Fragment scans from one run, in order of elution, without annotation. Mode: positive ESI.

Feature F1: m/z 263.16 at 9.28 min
M/Z & Height \\
113.1485 & 48 \\
123.1127 & 112 \\
135.1134 & 74 \\
141.0978 & 424 \\
149.1217 & 194 \\
151.1187 & 52 \\
163.1459 & 98 \\
175.1371 & 83 \\
177.1891 & 53 \\
179.2260 & 84 \\
189.2340 & 76 \\
191.1491 & 55 \\
203.2365 & 53 \\
205.1836 & 93 \\
207.1682 & 213 \\
217.1375 & 580 \\
219.2512 & 44 \\
221.1244 & 82 \\
233.2602 & 65 \\
235.1987 & 117 \\
245.2218 & 999 \\

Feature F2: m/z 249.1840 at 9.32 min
M/Z & Height \\
107.0486 & 21 \\
109.1009 & 65 \\
123.0803 & 11 \\
133.0645 & 15 \\
135.0803 & 244 \\
147.0803 & 42 \\
149.0595 & 21 \\
149.0959 & 95 \\
151.0751 & 136 \\
161.0960 & 53 \\
163.1116 & 47 \\
165.0909 & 33 \\
175.1115 & 191 \\
177.1271 & 29 \\
179.1065 & 62 \\
189.1273 & 34 \\
191.1427 & 13 \\
193.1220 & 117 \\
203.1429 & 39 \\
231.1376 & 45 \\
231.1740 & 92 \\
249.1846 & 999 \\

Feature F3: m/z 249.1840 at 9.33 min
M/Z & Height \\
109.0939 & 109 \\
127.0541 & 44 \\
135.0597 & 281 \\
149.0894 & 132 \\
151.1498 & 48 \\
161.1834 & 83 \\
163.1527 & 60 \\
165.0960 & 46 \\
175.1411 & 334 \\
176.1781 & 69 \\
179.1310 & 108 \\
189.1454 & 43 \\
191.2363 & 61 \\
193.1189 & 321 \\
203.1574 & 62 \\
231.1812 & 999 \\

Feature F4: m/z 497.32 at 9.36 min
M/Z & Height \\
195.1899 & 80 \\
255.1913 & 68 \\
263.2916 & 73 \\
267.1699 & 72 \\
307.2307 & 90 \\
309.1835 & 71 \\
377.2986 & 79 \\
381.1756 & 111 \\
410.1501 & 842 \\
423.4215 & 69 \\
437.3469 & 260 \\
439.3289 & 174 \\
441.3460 & 86 \\
452.3301 & 272 \\
453.4131 & 79 \\
461.3202 & 96 \\
465.3849 & 129 \\
467.3318 & 231 \\
479.2939 & 818 \\
480.3686 & 421 \\
488.3998 & 330 \\
497.3229 & 999 \\

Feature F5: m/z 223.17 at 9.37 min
M/Z & Height \\
121.1332 & 47 \\
123.1221 & 95 \\
137.1406 & 40 \\
139.1449 & 115 \\
147.1804 & 129 \\
149.0711 & 111 \\
153.1049 & 109 \\
165.1668 & 172 \\
167.0908 & 202 \\
177.1690 & 123 \\
181.1607 & 65 \\
187.1783 & 68 \\
205.1939 & 999 \\
223.1684 & 238 \\

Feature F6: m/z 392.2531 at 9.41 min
M/Z & Height \\
308.1962 & 320 \\
309.1996 & 999 \\
375.2462 & 493 \\

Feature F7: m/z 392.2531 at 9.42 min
M/Z & Height \\
308.2457 & 69 \\
309.2524 & 113 \\
375.3186 & 999 \\

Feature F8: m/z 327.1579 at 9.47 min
M/Z & Height \\
121.0282 & 60 \\
149.0596 & 350 \\
177.0544 & 311 \\
177.0906 & 65 \\
205.0856 & 999 \\
281.1167 & 97 \\
309.1481 & 337 \\

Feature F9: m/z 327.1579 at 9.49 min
M/Z & Height \\
149.0434 & 170 \\
205.0788 & 999 \\
309.1382 & 432 \\
327.1535 & 70 \\

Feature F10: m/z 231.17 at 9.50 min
M/Z & Height \\
109.1240 & 529 \\
121.1639 & 82 \\
123.1466 & 57 \\
133.1584 & 71 \\
135.1440 & 404 \\
147.1585 & 129 \\
149.1286 & 260 \\
161.1542 & 275 \\
169.1900 & 44 \\
171.2127 & 195 \\
175.1450 & 999 \\
185.1396 & 56 \\
187.1946 & 93 \\
189.1544 & 410 \\
203.2017 & 673 \\
213.1601 & 340 \\
214.1829 & 67 \\
231.1667 & 511 \\

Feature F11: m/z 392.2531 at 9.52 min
M/Z & Height \\
207.1127 & 56 \\
308.1963 & 999 \\
374.2432 & 407 \\
392.2537 & 202 \\

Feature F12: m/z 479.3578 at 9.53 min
M/Z & Height \\
102.1276 & 93 \\
163.0515 & 97 \\
179.0463 & 88 \\
193.0619 & 238 \\
308.1964 & 722 \\
367.2716 & 42 \\
374.2433 & 386 \\
392.2534 & 999 \\
423.1316 & 395 \\

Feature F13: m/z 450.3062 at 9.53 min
M/Z & Height \\
308.1964 & 610 \\
374.2429 & 411 \\
377.2607 & 99 \\
392.2537 & 999 \\

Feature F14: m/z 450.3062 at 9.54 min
M/Z & Height \\
392.2285 & 999 \\
405.2698 & 77 \\
432.3006 & 131 \\
433.3351 & 59 \\

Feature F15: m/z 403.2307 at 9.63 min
M/Z & Height \\
209.1556 & 43 \\
273.2321 & 51 \\
329.1743 & 999 \\
361.3591 & 92 \\
385.2976 & 175 \\
386.2662 & 71 \\

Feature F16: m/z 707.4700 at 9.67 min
M/Z & Height \\
647.4975 & 936 \\
690.4915 & 999 \\
691.5433 & 155 \\

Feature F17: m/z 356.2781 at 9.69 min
M/Z & Height \\
227.1070 & 999 \\
234.1640 & 51 \\
300.2594 & 53 \\
320.2401 & 61 \\
321.2349 & 81 \\
338.3965 & 245 \\
339.2435 & 771 \\

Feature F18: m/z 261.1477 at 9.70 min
M/Z & Height \\
135.0802 & 53 \\
139.0751 & 60 \\
149.0595 & 82 \\
149.0957 & 38 \\
173.0958 & 35 \\
177.0906 & 62 \\
187.1115 & 88 \\
189.0906 & 47 \\
191.1062 & 67 \\
201.1270 & 100 \\
205.0857 & 35 \\
205.1219 & 45 \\
215.1426 & 563 \\
233.1526 & 37 \\
243.1375 & 819 \\
243.1736 & 53 \\
261.1478 & 999 \\

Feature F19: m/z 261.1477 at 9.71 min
M/Z & Height \\
139.0715 & 70 \\
149.1012 & 57 \\
175.1490 & 41 \\
177.0716 & 55 \\
187.1595 & 41 \\
191.1366 & 180 \\
201.1345 & 64 \\
203.1502 & 92 \\
205.0940 & 96 \\
215.1442 & 277 \\
217.2054 & 42 \\
219.0998 & 47 \\
233.1620 & 92 \\
243.1531 & 999 \\

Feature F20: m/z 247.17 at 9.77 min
M/Z & Height \\
125.1005 & 83 \\
135.0978 & 98 \\
149.1068 & 153 \\
163.1306 & 78 \\
173.1272 & 44 \\
175.1494 & 75 \\
177.0769 & 458 \\
187.1364 & 65 \\
189.1519 & 178 \\
191.1092 & 718 \\
201.1287 & 70 \\
203.2539 & 75 \\
205.2248 & 43 \\
219.1682 & 116 \\
229.1428 & 999 \\
229.7437 & 47 \\

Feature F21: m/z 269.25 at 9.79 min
M/Z & Height \\
95.1115 & 60 \\
109.1103 & 337 \\
123.0990 & 341 \\
127.0850 & 349 \\
137.1141 & 222 \\
149.1414 & 67 \\
151.1358 & 57 \\
163.1740 & 119 \\
165.1522 & 67 \\
177.1631 & 99 \\
193.2459 & 47 \\
195.1302 & 62 \\
207.2108 & 57 \\
209.1595 & 50 \\
211.2459 & 42 \\
213.0953 & 67 \\
223.2167 & 109 \\
225.2780 & 83 \\
227.2280 & 49 \\
233.2130 & 999 \\
241.2048 & 50 \\
251.1835 & 884 \\

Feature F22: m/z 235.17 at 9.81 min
M/Z & Height \\
97.1274 & 264 \\
111.1050 & 96 \\
113.0798 & 169 \\
123.0990 & 82 \\
135.0735 & 294 \\
137.0801 & 130 \\
147.1250 & 46 \\
149.0873 & 131 \\
151.0811 & 330 \\
161.1590 & 117 \\
165.1627 & 610 \\
167.1237 & 66 \\
175.2039 & 150 \\
177.1737 & 78 \\
179.1422 & 420 \\
189.2032 & 148 \\
193.1471 & 210 \\
207.1994 & 169 \\
217.1853 & 999 \\

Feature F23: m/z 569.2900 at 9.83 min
M/Z & Height \\
135.0370 & 398 \\
173.0685 & 65 \\
191.1360 & 50 \\
265.1270 & 247 \\
283.0965 & 115 \\
285.1675 & 731 \\
325.2171 & 741 \\
327.2161 & 356 \\
457.2976 & 88 \\
486.4228 & 54 \\
497.1795 & 113 \\
551.4585 & 148 \\
552.4177 & 102 \\
560.2726 & 999 \\
561.0225 & 423 \\

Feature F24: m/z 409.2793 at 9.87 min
M/Z & Height \\
123.1194 & 54 \\
140.1335 & 167 \\
183.1167 & 41 \\
255.1969 & 57 \\
287.2365 & 65 \\
297.1633 & 41 \\
308.2497 & 59 \\
309.3282 & 41 \\
335.3277 & 111 \\
349.3064 & 97 \\
351.3782 & 70 \\
363.3611 & 175 \\
373.2427 & 123 \\
374.4205 & 90 \\
391.2903 & 999 \\
392.2497 & 545 \\

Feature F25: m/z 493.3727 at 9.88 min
M/Z & Height \\
102.1273 & 999 \\

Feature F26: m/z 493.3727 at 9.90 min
M/Z & Height \\
102.1134 & 956 \\
375.2012 & 48 \\
381.2556 & 45 \\
392.2324 & 999 \\
393.3852 & 43 \\
394.3023 & 40 \\
433.4253 & 63 \\
435.3323 & 95 \\
447.5177 & 47 \\
448.3089 & 203 \\
457.4419 & 53 \\
475.3395 & 473 \\
476.3521 & 260 \\
484.8775 & 119 \\

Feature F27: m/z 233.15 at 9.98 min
M/Z & Height \\
107.0874 & 100 \\
109.1040 & 81 \\
111.1440 & 101 \\
123.1558 & 55 \\
135.1054 & 461 \\
137.1781 & 98 \\
149.1101 & 644 \\
163.1100 & 687 \\
173.1619 & 66 \\
175.1277 & 110 \\
177.1333 & 498 \\
187.1344 & 146 \\
189.2114 & 100 \\
191.1657 & 311 \\
205.1583 & 317 \\
215.1501 & 999 \\

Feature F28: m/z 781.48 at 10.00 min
M/Z & Height \\
281.0345 & 47 \\
390.2013 & 999 \\
392.2194 & 47 \\
405.2229 & 55 \\
595.2079 & 41 \\
651.3387 & 69 \\
721.5294 & 47 \\
735.6565 & 44 \\
736.6629 & 180 \\
751.0043 & 117 \\
751.7700 & 63 \\
763.4730 & 188 \\
764.4286 & 213 \\
781.4814 & 138 \\

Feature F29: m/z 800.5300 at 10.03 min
M/Z & Height \\
91.0927 & 56 \\
91.0969 & 57 \\
124.9760 & 78 \\
133.0856 & 449 \\
163.0127 & 87 \\
177.1117 & 148 \\
227.2002 & 999 \\
255.2316 & 590 \\
256.2349 & 103 \\
307.2636 & 163 \\
332.2661 & 73 \\
373.1789 & 74 \\
470.5213 & 71 \\
485.7245 & 101 \\

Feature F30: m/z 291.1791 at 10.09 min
M/Z & Height \\
109.1230 & 50 \\
123.1214 & 104 \\
133.1389 & 46 \\
149.1328 & 133 \\
151.1065 & 224 \\
163.1154 & 43 \\
169.0943 & 308 \\
179.0340 & 243 \\
207.1926 & 92 \\
217.1227 & 51 \\
221.1509 & 258 \\
233.2754 & 58 \\
235.0406 & 999 \\
245.2548 & 103 \\
249.2522 & 74 \\
255.2097 & 66 \\
273.1823 & 982 \\

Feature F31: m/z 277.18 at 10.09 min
M/Z & Height \\
155.1064 & 47 \\
165.0543 & 182 \\
193.1220 & 57 \\
221.1168 & 999 \\
277.1792 & 739 \\

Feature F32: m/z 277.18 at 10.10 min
M/Z & Height \\
149.0642 & 41 \\
155.0705 & 152 \\
165.0687 & 86 \\
221.0949 & 999 \\
233.1695 & 45 \\
249.1707 & 60 \\
259.1683 & 225 \\

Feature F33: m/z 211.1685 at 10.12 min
M/Z & Height \\
95.0489 & 9 \\
95.0850 & 86 \\
97.1007 & 49 \\
109.0644 & 31 \\
109.1008 & 142 \\
111.1164 & 15 \\
113.0593 & 19 \\
119.0490 & 8 \\
123.0801 & 92 \\
123.1165 & 75 \\
127.0750 & 117 \\
137.0958 & 41 \\
137.1320 & 9 \\
141.0907 & 72 \\
151.1115 & 26 \\
151.1476 & 10 \\
155.1063 & 31 \\
165.1634 & 164 \\
169.1217 & 9 \\
193.1217 & 10 \\
193.1582 & 30 \\
211.1688 & 999 \\

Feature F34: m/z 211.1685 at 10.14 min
M/Z & Height \\
97.1337 & 142 \\
109.1336 & 236 \\
111.0982 & 64 \\
123.1034 & 201 \\
127.0809 & 162 \\
137.0780 & 122 \\
141.1011 & 178 \\
151.1324 & 66 \\
155.0843 & 126 \\
165.1662 & 999 \\
169.1568 & 44 \\
175.1481 & 63 \\
193.1852 & 377 \\

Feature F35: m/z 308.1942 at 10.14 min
M/Z & Height \\
102.0909 & 34 \\
207.1125 & 539 \\
224.1390 & 340 \\
290.1857 & 39 \\
291.1700 & 23 \\
308.1962 & 999 \\

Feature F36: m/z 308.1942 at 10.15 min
M/Z & Height \\
207.0927 & 999 \\
224.1337 & 449 \\
225.1219 & 110 \\
290.2444 & 139 \\
291.2046 & 172 \\

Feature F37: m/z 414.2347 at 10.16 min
M/Z & Height \\
249.2404 & 54 \\
255.2600 & 50 \\
267.2413 & 69 \\
309.3558 & 94 \\
313.3532 & 55 \\
325.3143 & 52 \\
326.2170 & 80 \\
351.2918 & 411 \\
353.2946 & 93 \\
354.3368 & 86 \\
356.3548 & 94 \\
357.2727 & 82 \\
367.2787 & 60 \\
369.3241 & 609 \\
378.4600 & 72 \\
379.3090 & 148 \\
382.4372 & 68 \\
395.3922 & 127 \\
396.3471 & 783 \\
397.2992 & 999 \\
398.3723 & 65 \\
406.0572 & 93 \\

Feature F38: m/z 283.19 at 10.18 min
M/Z & Height \\
123.0921 & 54 \\
137.1200 & 48 \\
151.1409 & 53 \\
157.0398 & 81 \\
163.1455 & 42 \\
181.1058 & 65 \\
191.1520 & 51 \\
195.1485 & 141 \\
205.1693 & 118 \\
209.1261 & 94 \\
223.1313 & 116 \\
227.1310 & 78 \\
233.1638 & 250 \\
237.1908 & 220 \\
247.2137 & 234 \\
251.1765 & 168 \\
265.2046 & 999 \\

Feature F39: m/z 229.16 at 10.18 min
M/Z & Height \\
135.0802 & 21 \\
145.0646 & 23 \\
159.0802 & 135 \\
172.0879 & 15 \\
173.0959 & 154 \\
173.1316 & 15 \\
187.1116 & 128 \\
200.1194 & 58 \\
201.1272 & 313 \\
229.1580 & 999 \\

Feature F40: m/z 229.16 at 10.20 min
M/Z & Height \\
99.0778 & 87 \\
111.1481 & 78 \\
119.1124 & 72 \\
130.1499 & 63 \\
137.1674 & 80 \\
145.1025 & 62 \\
149.1042 & 57 \\
151.1432 & 42 \\
155.1698 & 127 \\
159.1035 & 144 \\
169.2005 & 107 \\
173.2021 & 410 \\
184.2128 & 56 \\
187.1099 & 871 \\
193.2389 & 237 \\
194.1784 & 91 \\
201.1540 & 999 \\
212.2547 & 142 \\

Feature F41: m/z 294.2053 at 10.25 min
M/Z & Height \\
221.0777 & 855 \\
276.3431 & 161 \\
277.1329 & 999 \\

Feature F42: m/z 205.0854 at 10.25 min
M/Z & Height \\
109.0933 & 64 \\
121.0978 & 94 \\
123.1605 & 55 \\
135.1307 & 220 \\
147.1125 & 44 \\
149.0565 & 999 \\
163.2074 & 180 \\
177.1768 & 76 \\
187.2038 & 180 \\

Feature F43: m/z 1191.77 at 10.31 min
M/Z & Height \\
300.1718 & 184 \\
309.2521 & 174 \\
336.1840 & 135 \\
589.9540 & 229 \\
627.4623 & 158 \\
722.3594 & 275 \\
747.8726 & 180 \\
763.3665 & 258 \\
813.7309 & 207 \\
821.6059 & 214 \\
831.9615 & 138 \\
851.6750 & 372 \\
873.5569 & 194 \\
908.3663 & 246 \\
938.5617 & 175 \\
1072.7039 & 167 \\
1101.3129 & 290 \\
1113.8827 & 132 \\
1155.6082 & 211 \\
1173.7963 & 413 \\
1174.7644 & 999 \\
1176.7271 & 312 \\

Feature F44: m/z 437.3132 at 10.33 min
M/Z & Height \\
308.1963 & 836 \\
374.2431 & 485 \\
392.2536 & 999 \\

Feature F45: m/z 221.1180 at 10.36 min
M/Z & Height \\
163.1059 & 51 \\
165.0119 & 999 \\
179.1423 & 78 \\
193.0483 & 143 \\
203.0941 & 275 \\

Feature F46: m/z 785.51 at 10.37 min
M/Z & Height \\
133.0852 & 136 \\
139.0715 & 120 \\
227.2001 & 999 \\
281.1923 & 54 \\

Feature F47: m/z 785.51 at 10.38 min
M/Z & Height \\
227.2605 & 258 \\
374.3110 & 72 \\
375.3766 & 134 \\
392.3441 & 455 \\
393.2380 & 684 \\
394.3501 & 487 \\
658.3361 & 56 \\
701.9568 & 44 \\
725.5525 & 355 \\
733.2133 & 50 \\
750.3736 & 71 \\
755.3336 & 907 \\
756.0989 & 124 \\
767.8877 & 268 \\
768.6977 & 999 \\
769.6568 & 107 \\
777.0182 & 725 \\
777.6653 & 318 \\

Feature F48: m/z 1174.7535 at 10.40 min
M/Z & Height \\
353.2587 & 308 \\
401.4269 & 388 \\
429.1449 & 529 \\
463.2930 & 380 \\
475.5142 & 309 \\
528.1901 & 406 \\
575.4848 & 386 \\
695.7280 & 248 \\
725.4592 & 410 \\
765.3863 & 292 \\
807.2161 & 902 \\
856.6676 & 977 \\
863.7724 & 236 \\
892.8364 & 476 \\
904.7603 & 347 \\
933.2485 & 999 \\
948.6277 & 429 \\
967.9207 & 296 \\
994.4402 & 369 \\
1081.8839 & 591 \\
1087.8669 & 435 \\
1157.8468 & 452 \\

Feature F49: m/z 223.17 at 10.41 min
M/Z & Height \\
137.0590 & 5 \\
139.0751 & 25 \\
152.0833 & 6 \\
153.0909 & 28 \\
166.0583 & 5 \\
167.0598 & 6 \\
167.1061 & 15 \\
195.1005 & 5 \\
195.1281 & 6 \\
205.1583 & 5 \\
223.1689 & 999 \\

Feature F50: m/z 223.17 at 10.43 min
M/Z & Height \\
139.1043 & 133 \\
147.1812 & 78 \\
149.1691 & 138 \\
153.1325 & 118 \\
165.1422 & 114 \\
166.1021 & 62 \\
167.1262 & 238 \\
177.1961 & 107 \\
181.2015 & 47 \\
187.2039 & 72 \\
195.1753 & 94 \\
205.1642 & 999 \\
207.0821 & 72 \\

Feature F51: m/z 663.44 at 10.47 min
M/Z & Height \\
603.4378 & 599 \\
607.4285 & 250 \\
646.4286 & 999 \\

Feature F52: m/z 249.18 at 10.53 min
M/Z & Height \\
109.0979 & 94 \\
123.0855 & 77 \\
127.1345 & 81 \\
133.1140 & 44 \\
135.1026 & 140 \\
149.0868 & 185 \\
151.0686 & 97 \\
161.1082 & 355 \\
163.1574 & 86 \\
165.1032 & 138 \\
175.1252 & 159 \\
176.1723 & 346 \\
177.1219 & 54 \\
179.0980 & 231 \\
189.1482 & 103 \\
191.1455 & 113 \\
193.1650 & 316 \\
203.1535 & 106 \\
205.2197 & 40 \\
207.1163 & 67 \\
221.1478 & 126 \\
231.1750 & 999 \\

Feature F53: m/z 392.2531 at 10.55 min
M/Z & Height \\
207.1126 & 60 \\
308.1962 & 999 \\
374.2430 & 400 \\
392.2535 & 209 \\

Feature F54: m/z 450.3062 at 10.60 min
M/Z & Height \\
387.0811 & 57 \\
392.2554 & 999 \\
405.3600 & 88 \\
432.2785 & 276 \\
433.2658 & 108 \\

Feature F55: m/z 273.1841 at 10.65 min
M/Z & Height \\
149.1130 & 88 \\
151.0889 & 41 \\
189.2364 & 54 \\
203.1535 & 41 \\
215.1487 & 71 \\
217.1751 & 116 \\
229.2737 & 40 \\
231.2126 & 49 \\
245.2464 & 75 \\
255.2077 & 999 \\

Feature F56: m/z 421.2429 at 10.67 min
M/Z & Height \\
319.1829 & 999 \\
337.1711 & 173 \\
375.2788 & 76 \\
376.2484 & 364 \\
403.3967 & 50 \\

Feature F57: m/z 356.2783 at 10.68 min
M/Z & Height \\
227.0883 & 999 \\
234.1256 & 62 \\
300.1913 & 51 \\
311.3069 & 41 \\
320.2554 & 82 \\
321.3211 & 89 \\
338.2696 & 257 \\
339.2237 & 771 \\

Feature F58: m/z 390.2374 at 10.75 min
M/Z & Height \\
223.0933 & 47 \\
306.2018 & 999 \\
307.1324 & 162 \\
362.2536 & 50 \\
372.2755 & 63 \\

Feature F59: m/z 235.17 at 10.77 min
M/Z & Height \\
85.1198 & 46 \\
97.1267 & 274 \\
111.1062 & 83 \\
113.0446 & 163 \\
123.1664 & 80 \\
135.0622 & 380 \\
137.1505 & 167 \\
139.1308 & 48 \\
147.0464 & 43 \\
149.0795 & 135 \\
151.0891 & 443 \\
161.1371 & 121 \\
163.1362 & 54 \\
165.0808 & 803 \\
167.0833 & 124 \\
175.1242 & 186 \\
177.2170 & 72 \\
179.1107 & 504 \\
189.1464 & 145 \\
193.2006 & 208 \\
207.1189 & 191 \\
217.1306 & 999 \\

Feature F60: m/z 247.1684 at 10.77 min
M/Z & Height \\
107.0852 & 12 \\
125.0959 & 38 \\
135.0802 & 42 \\
149.0595 & 88 \\
149.0958 & 41 \\
151.0751 & 13 \\
159.0803 & 14 \\
163.0749 & 32 \\
163.1115 & 64 \\
173.0959 & 39 \\
175.1115 & 27 \\
177.0907 & 290 \\
187.1117 & 24 \\
189.1273 & 18 \\
191.1063 & 187 \\
200.1192 & 16 \\
201.1271 & 70 \\
203.1427 & 38 \\
205.1220 & 13 \\
219.1377 & 21 \\
229.1583 & 156 \\
247.1688 & 999 \\

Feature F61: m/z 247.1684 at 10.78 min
M/Z & Height \\
107.0524 & 88 \\
125.1066 & 90 \\
135.0701 & 71 \\
149.0850 & 127 \\
151.0980 & 41 \\
163.0977 & 99 \\
175.1328 & 59 \\
177.1151 & 679 \\
187.1105 & 42 \\
189.1532 & 80 \\
191.1244 & 796 \\
201.1523 & 75 \\
203.1527 & 109 \\
205.1065 & 65 \\
219.1752 & 69 \\
229.1469 & 999 \\

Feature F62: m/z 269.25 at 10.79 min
M/Z & Height \\
99.1348 & 55 \\
109.1153 & 351 \\
123.1063 & 318 \\
127.1012 & 356 \\
137.1204 & 251 \\
151.1148 & 86 \\
163.1503 & 135 \\
165.1797 & 61 \\
191.1800 & 130 \\
195.2212 & 42 \\
207.1924 & 50 \\
211.2309 & 42 \\
213.1292 & 58 \\
223.1676 & 88 \\
225.2375 & 90 \\
227.1653 & 46 \\
233.2213 & 999 \\
251.2127 & 725 \\

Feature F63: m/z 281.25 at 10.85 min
M/Z & Height \\
109.1084 & 47 \\
123.1135 & 122 \\
137.1200 & 56 \\
149.0877 & 61 \\
151.0991 & 66 \\
165.2115 & 44 \\
197.1524 & 44 \\
205.1196 & 83 \\
206.0981 & 77 \\
207.1050 & 191 \\
221.1656 & 63 \\
225.1738 & 92 \\
235.2024 & 76 \\
245.2453 & 340 \\
263.2099 & 999 \\
264.2486 & 42 \\

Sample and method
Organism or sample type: Homo sapiens
MS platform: LTQ Orbitrap Velos
Run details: method: lipidomics, positive mode, HSS T3 column, LTQ Orbitrap Velos; treatment: icMERS-CoV infection; extract: MPLEx chloroform phase (lipids); material: primary human microvascular endothelial cells; time: 0 h
Title: Primary human microvascular endothelial cells lipidome response to an icMERS (GNPS)
